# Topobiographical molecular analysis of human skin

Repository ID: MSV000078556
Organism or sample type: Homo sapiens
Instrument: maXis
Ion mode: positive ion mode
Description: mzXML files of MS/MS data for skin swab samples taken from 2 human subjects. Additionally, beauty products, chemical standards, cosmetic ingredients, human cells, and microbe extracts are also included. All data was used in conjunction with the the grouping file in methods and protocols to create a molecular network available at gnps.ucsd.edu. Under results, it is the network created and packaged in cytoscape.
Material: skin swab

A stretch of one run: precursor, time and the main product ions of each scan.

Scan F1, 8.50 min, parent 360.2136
105.0335:19 106.0421:3 163.0755:100 164.0777:13 165.0827:8 286.2718:3 301.1412:3

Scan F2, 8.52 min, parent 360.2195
80.0611:4 105.0333:58 107.9582:4 133.0881:4 163.0755:100 164.0766:15 165.0819:3 231.2143:4 334.9759:3 358.3020:4

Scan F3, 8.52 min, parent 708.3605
133.0514:4 133.0812:3 243.9378:3 269.2465:5 284.8236:3 295.2493:4 307.2480:3 324.3230:3 337.1033:5 338.1030:5 339.1080:3 361.1795:3 365.1353:100 366.1380:23 367.1438:11 369.3036:3 408.7072:4 434.3904:3 435.1947:3 686.0480:3 701.1393:4 705.5513:7 705.6322:6 706.6260:8

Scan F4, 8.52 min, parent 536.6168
107.9648:71 221.0726:71 241.1972:87 259.2061:65 269.7111:68 269.7405:77 284.2974:100 307.2201:71 317.0098:74 365.1318:90 515.3408:94 534.3624:71

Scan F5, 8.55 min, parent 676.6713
91.0573:4 105.0347:5 117.0980:5 119.0901:4 125.0985:5 141.1170:5 141.1642:5 164.0758:4 173.1528:5 175.1548:6 239.1450:4 243.0969:4 261.7960:5 281.2461:8 283.2648:31 297.2891:4 318.2536:4 337.1054:77 337.2688:5 338.1088:10 339.2729:4 365.0783:4 365.1359:100 366.1376:15 421.8388:5 434.8174:5 659.5740:4 660.5772:5 666.4623:4 674.4629:4 674.6004:8

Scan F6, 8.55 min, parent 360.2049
105.0330:33 131.8363:4 163.0750:100 164.0768:15 220.1070:4 289.2162:4

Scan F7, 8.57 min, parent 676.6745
99.0777:4 185.1132:4 201.1107:4 255.2329:4 267.1604:3 281.2678:4 282.2457:3 283.2623:21 284.2642:7 309.2868:3 335.2854:3 337.0571:3 337.1047:47 338.1073:9 364.1482:3 365.1352:100 365.2531:4 366.1385:20 369.0401:3 400.0191:3 412.8176:3 588.3000:4 659.5865:4 660.6031:3 673.4822:3

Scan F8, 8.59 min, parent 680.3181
117.0958:4 131.0749:4 146.1039:4 173.1519:3 207.0098:4 233.1715:3 243.0938:3 283.2625:10 284.2692:5 337.1040:55 338.1110:16 365.1360:100 366.1396:26 367.1418:5 368.8720:3 663.4576:4 676.6020:6 678.6179:6

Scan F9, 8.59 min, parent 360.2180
87.0552:3 105.0340:28 106.0357:5 107.9689:3 163.0754:100 164.0788:13

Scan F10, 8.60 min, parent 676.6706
133.0869:4 141.1146:4 157.1191:3 171.1154:4 177.1049:4 267.1246:3 281.2496:6 281.3311:3 283.2626:37 284.2620:10 285.2676:3 295.2083:3 299.2430:4 317.2293:3 337.1043:38 338.1112:17 354.1066:3 365.1356:100 366.1370:20 366.1885:4 485.3892:4 488.8252:3 615.4589:4 638.2833:3 673.4976:3 674.5848:4

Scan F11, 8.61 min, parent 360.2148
105.0341:22 163.0750:100 164.0785:12

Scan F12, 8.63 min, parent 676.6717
101.0587:4 115.0714:4 135.1143:4 149.0556:4 170.9464:4 221.1347:4 235.1797:4 261.1754:5 282.2482:3 283.2627:40 336.0467:5 336.9658:4 337.1052:62 338.1069:10 346.4224:4 365.1365:100 366.1366:36 370.8107:4 465.3447:4 470.3334:5 477.3608:4 478.4012:7 519.5063:4 595.2505:5 608.9208:4 632.4545:5 651.5275:4 659.5787:3 674.5599:4

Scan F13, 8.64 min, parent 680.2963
146.0943:3 146.1112:5 151.9657:3 157.1242:3 175.1286:3 214.1479:3 250.1129:3 271.3005:3 277.2574:3 280.1885:4 281.2412:3 283.2623:21 284.2703:5 285.2769:3 286.2786:4 291.2148:3 317.2153:3 335.3000:4 337.1054:48 338.1075:17 339.1090:6 365.1346:100 366.0478:3 366.1393:39 367.1412:11 441.2176:3 477.3860:4 513.2397:3 663.4550:5 677.4826:3 677.6071:12

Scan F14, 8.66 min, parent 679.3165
283.2646:20 337.1046:50 338.1058:13 365.1348:100 366.1398:20 367.1348:5 477.3706:4 676.6156:8 677.6066:7

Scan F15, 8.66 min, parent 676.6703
121.0992:3 128.9507:4 133.9429:3 141.1091:4 145.0988:4 146.0968:4 173.0771:3 240.1178:5 269.1891:4 281.2446:6 283.2632:44 284.2670:13 288.9190:3 294.6896:3 300.9793:3 326.2131:3 337.1043:58 338.1058:6 365.1360:100 366.1403:17 385.9913:4 449.3280:3 465.6754:4 477.3792:11 478.3828:3 487.3234:4 605.3840:3 617.2662:4 636.4767:4 673.4672:3

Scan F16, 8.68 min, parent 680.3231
283.2632:14 284.2661:4 337.1041:55 338.1137:7 365.1353:100 366.1381:10 367.1445:5 676.6216:8 677.6115:7

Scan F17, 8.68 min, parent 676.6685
111.0861:3 117.0873:3 177.1130:4 221.1379:3 262.1695:3 271.2712:3 283.2654:41 284.2642:8 337.1046:37 338.1112:8 365.1372:100 366.1393:19 454.8535:3 659.5911:5 671.2039:4

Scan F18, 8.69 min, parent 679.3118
283.2632:21 284.2644:5 337.1048:64 338.1093:18 365.1348:100 366.1382:23 367.1437:7 477.3690:4 676.6053:14 677.6108:12

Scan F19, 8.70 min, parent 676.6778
112.0816:3 115.1120:3 141.1194:3 149.0605:3 281.2486:4 282.2537:5 283.2641:46 284.2664:8 307.8514:4 337.1040:68 338.1075:12 343.1589:3 365.1343:100 366.1381:15 381.2207:4 432.8959:3 477.3734:9 589.3714:3 648.4357:4 674.0244:3

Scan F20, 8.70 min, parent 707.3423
97.0438:6 101.0627:6 106.0356:6 168.1040:5 207.2131:6 227.1658:5 233.1747:7 241.2128:5 243.8386:9 256.0596:7 269.2478:12 277.9333:7 283.2640:5 290.1030:5 310.2937:7 364.1294:5 364.9417:6 365.0747:6 365.1353:100 365.2723:6 366.1371:27 371.2245:5 373.1156:6 433.0573:5 442.7936:5 565.5636:6 618.8973:7 641.4674:5 652.1066:8 702.1510:7 704.4500:6 704.6108:4 704.9990:7 705.4584:5 705.5576:8 705.6501:7

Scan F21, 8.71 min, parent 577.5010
112.0795:14 115.1127:18 132.9689:15 151.9681:15 173.1525:28 231.1990:27 233.0865:14 235.1919:13 261.1125:36 262.1017:13 265.1348:17 269.7198:23 282.9577:14 284.3004:16 299.7179:15 300.2413:16 301.2171:13 337.1031:100 338.1086:37 358.2720:14 365.1302:36 366.1414:17 367.1366:18 405.3217:13 482.3408:13 536.5778:35 541.2051:13 558.5069:13 560.4398:13 568.9370:35 569.2624:13 569.4250:26 569.9352:16 571.4156:15 572.4060:16

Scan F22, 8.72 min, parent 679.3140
233.1685:5 283.2608:30 284.2704:12 337.1046:51 338.1090:15 339.1080:3 365.1344:100 366.1384:21 367.1395:4 368.1400:4 477.3825:6 676.6089:16 677.6188:17

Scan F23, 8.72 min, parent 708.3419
150.0501:3 216.1602:3 269.2487:5 363.9547:3 365.1344:100 366.1396:28 367.1464:6 705.5653:6 706.5659:6

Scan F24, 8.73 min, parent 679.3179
281.2530:3 283.2627:27 284.2641:8 337.1045:61 338.1099:18 353.9945:3 365.1353:100 366.1405:32 367.1369:7 477.3794:3 660.5939:4 676.6053:18 677.6145:10

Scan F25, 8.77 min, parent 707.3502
141.1147:4 163.0764:3 222.1531:5 226.0642:4 226.9500:5 233.1679:3 235.1614:4 257.1902:5 265.0198:4 269.2459:16 270.2437:3 279.1942:4 290.8552:3 297.0732:3 300.0622:3 309.2785:4 310.2814:4 311.6657:4 315.1787:3 319.2014:4 331.2273:4 355.0652:4 365.1348:100 366.1383:27 367.1335:8 371.1054:7 373.1098:4 433.0819:5 571.4847:3 625.9260:3 690.6283:5 700.9341:4 704.4819:4 705.4633:4 705.5686:7 705.8066:4

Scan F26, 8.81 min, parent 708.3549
111.0861:6 117.0917:4 141.1148:6 177.1157:6 215.1414:5 269.2467:10 281.1648:5 281.2415:5 291.2134:4 305.8663:5 337.0940:7 345.9160:6 365.1356:100 366.1399:28 367.1414:7 368.1778:7 406.6682:6 428.8309:4 437.2301:6 439.2035:4 440.2120:4 444.8297:5 474.3355:6 495.2713:3 497.3604:6 540.4567:7 598.4329:4 602.6477:5 633.4357:6 663.4478:9 691.7530:5 700.9771:4 705.5631:4 705.6257:5 706.0504:5 706.6367:13

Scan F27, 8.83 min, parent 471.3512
112.8936:43 117.0701:33 129.9878:32 149.0606:42 150.0551:32 158.1553:40 175.0162:100 227.1509:35 242.2052:32 247.8885:65 259.9112:40 260.9412:35 261.1165:52 263.2362:33 269.8682:38 277.2013:37 307.2204:32 315.1699:42 317.8674:35 320.8664:53 326.0157:37 333.1592:42 337.8719:32 365.1378:27 375.1926:33 468.3782:38

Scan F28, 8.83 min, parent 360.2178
105.0335:43 106.0356:4 107.9670:4 134.1040:3 149.0606:5 163.0754:100 164.0780:12 315.1049:3 318.8182:3 344.1616:3

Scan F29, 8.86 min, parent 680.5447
195.1495:4 216.9298:4 230.1151:4 233.1746:5 283.2619:12 284.2670:7 298.9301:4 301.2206:5 302.2325:4 307.1048:8 327.0769:27 327.7553:4 328.0861:5 337.1031:71 338.1041:17 363.1761:4 365.1356:100 366.1389:27 367.1400:6 376.7614:4 381.2788:4 383.1414:35 384.1412:15 385.1456:6 439.2011:45 440.2033:4 495.2665:14 496.2673:7 607.3954:4 659.0811:4 663.4531:49 664.4563:31 665.4546:8 676.6183:7 677.6136:15 678.6088:11

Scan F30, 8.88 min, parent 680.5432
251.0476:4 283.2644:11 284.2686:7 307.1091:7 327.0771:22 328.0801:6 337.1035:37 338.1115:9 365.1344:65 366.1368:16 383.1413:38 384.1444:10 439.2029:34 440.2043:7 495.2655:14 496.2721:5 607.3944:12 608.3887:3 663.4515:100 664.4548:54 665.4622:12 666.4543:5 676.6025:7 677.6117:6

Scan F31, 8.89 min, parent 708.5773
105.0693:5 129.9845:4 141.1241:4 145.0459:5 159.1344:5 251.0451:13 252.0504:5 252.1703:5 269.2488:21 274.8325:4 305.2473:5 311.2936:5 327.0749:27 327.1220:7 328.0785:6 337.1191:4 365.1359:100 366.1409:27 367.1353:7 369.8846:5 383.1412:33 384.1519:15 429.2834:5 439.2024:33 440.2085:14 495.2638:27 496.2669:13 608.4166:5 625.1899:4 639.9420:6 663.4530:34 664.4506:28 665.4713:8 706.0193:5 706.6157:18 708.5856:9

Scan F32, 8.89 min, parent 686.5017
95.0484:61 118.0531:79 121.0685:58 173.1513:67 175.1364:70 199.8943:73 243.1682:76 252.1375:70 261.7091:67 269.2607:64 277.9165:70 291.2316:64 300.3033:67 309.2751:64 317.2151:79 321.1902:100 330.2365:70 374.1184:58 375.2153:58 384.1382:61 389.2832:70 402.3887:64 407.2934:67 419.8687:79 442.2120:61 497.2637:91 549.8755:64 552.1625:70 553.3629:70 602.9594:70 625.4832:64 665.4632:70 679.0198:73 679.4758:79 684.6332:97 684.8351:61

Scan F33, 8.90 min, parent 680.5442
175.1323:3 251.0474:7 261.1125:4 283.2641:8 284.2653:5 307.1105:3 327.0787:25 328.0826:6 337.1039:43 338.1091:10 365.1357:73 366.1406:19 367.1416:3 383.1395:42 384.1450:10 439.2017:34 440.2091:9 495.2654:16 496.2686:4 551.3262:3 607.3919:16 608.3943:4 609.3992:4 663.4525:100 664.4579:44 665.4582:14 677.6104:5 678.6096:5

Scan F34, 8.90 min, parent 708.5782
91.0553:5 141.1145:5 227.2075:8 251.0507:9 269.2471:16 270.2509:9 273.1867:5 283.2619:11 305.2506:5 327.0792:41 328.0798:11 363.1686:9 365.1372:100 366.1388:23 367.1446:7 383.1419:77 384.1448:10 401.1609:5 439.2011:72 440.2034:23 440.3280:5 470.2857:5 495.2682:35 496.2731:17 551.3343:7 607.3875:17 608.4013:5 663.4506:92 664.4520:31 665.4586:8 680.5020:5 705.5707:7 706.4666:5 706.5602:6 706.6169:7 708.5753:6

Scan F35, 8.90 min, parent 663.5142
97.0652:7 115.1119:7 117.0721:6 117.0914:11 148.1175:7 158.9713:8 241.2218:6 251.0475:15 269.2449:10 270.2516:9 283.2619:11 301.7141:8 311.2816:7 318.1258:6 318.2073:8 327.0770:100 328.0828:22 329.1424:6 347.2762:7 364.7894:6 365.1371:9 383.1411:76 384.1418:17 386.1353:6 439.2008:35 440.2015:19 466.0910:7 495.2596:9 496.2690:6 552.3233:13 568.4557:7 607.3915:48 608.3937:23 609.3952:12 660.6022:8 661.5316:11

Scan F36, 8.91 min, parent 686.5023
99.0440:68 161.1371:56 233.0803:59 241.1322:54 243.1867:61 267.1765:49 268.7257:46 269.7383:73 283.2665:39 328.0791:88 329.0811:49 340.1302:46 365.1237:46 366.1312:61 375.2574:51 381.2979:59 386.1392:68 413.2699:63 440.2050:39 665.4732:100 666.4488:83 667.4596:66 675.9866:56 681.8149:63 683.5167:80 683.5731:71 684.3224:41 684.5173:66 684.5656:80 684.6214:32 684.6838:71

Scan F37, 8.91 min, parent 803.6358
112.0882:23 113.0911:10 141.1134:100 200.8709:8 283.2649:8 297.2768:8 307.1105:6 315.1608:7 324.8888:8 337.1123:8 351.2181:7 383.1421:10 410.7878:7 439.2020:19 489.8982:7 495.2662:31 496.2658:19 513.3744:6 551.3268:19 559.5501:6 575.4649:7 606.3571:7 663.4573:5 664.4438:5 671.3472:6 733.5087:21 735.5011:6 800.6623:4 801.8940:10

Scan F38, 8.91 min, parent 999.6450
259.1644:3 337.1038:100 338.1051:21 339.1075:6 362.7681:3 496.2631:4 619.9605:3 663.4412:4 685.4402:19 686.4346:12 687.4422:3

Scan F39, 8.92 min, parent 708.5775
101.0606:5 141.1193:4 173.1344:4 251.0431:5 252.0519:6 269.2463:11 271.2643:4 305.2471:5 314.0605:4 327.0768:48 329.0919:4 337.1017:5 352.9961:4 365.1347:87 366.1365:30 367.1381:6 383.1398:65 384.1419:15 385.1423:5 438.4192:5 439.2028:49 440.2076:26 495.2658:36 496.2679:15 507.4001:5 597.7074:4 607.3925:14 608.3891:8 609.4019:4 663.4520:100 664.4572:57 665.4580:16 704.6195:4 705.4999:4 705.5508:9 706.6259:6

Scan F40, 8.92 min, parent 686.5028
124.9318:53 142.1131:47 173.1579:47 186.1235:64 232.0827:49 240.1730:53 281.2343:47 297.2733:30 307.2688:43 309.2756:70 320.8730:47 321.7213:40 328.0827:43 337.1003:36 384.1375:49 385.1514:49 426.4207:43 440.2071:32 441.2078:57 502.3784:40 553.3356:70 555.7095:47 561.4095:40 603.4426:43 626.3187:40 661.1956:45 665.4596:100 666.4668:72 666.6775:43 667.4771:53 682.5606:30 683.5380:77 684.5157:38
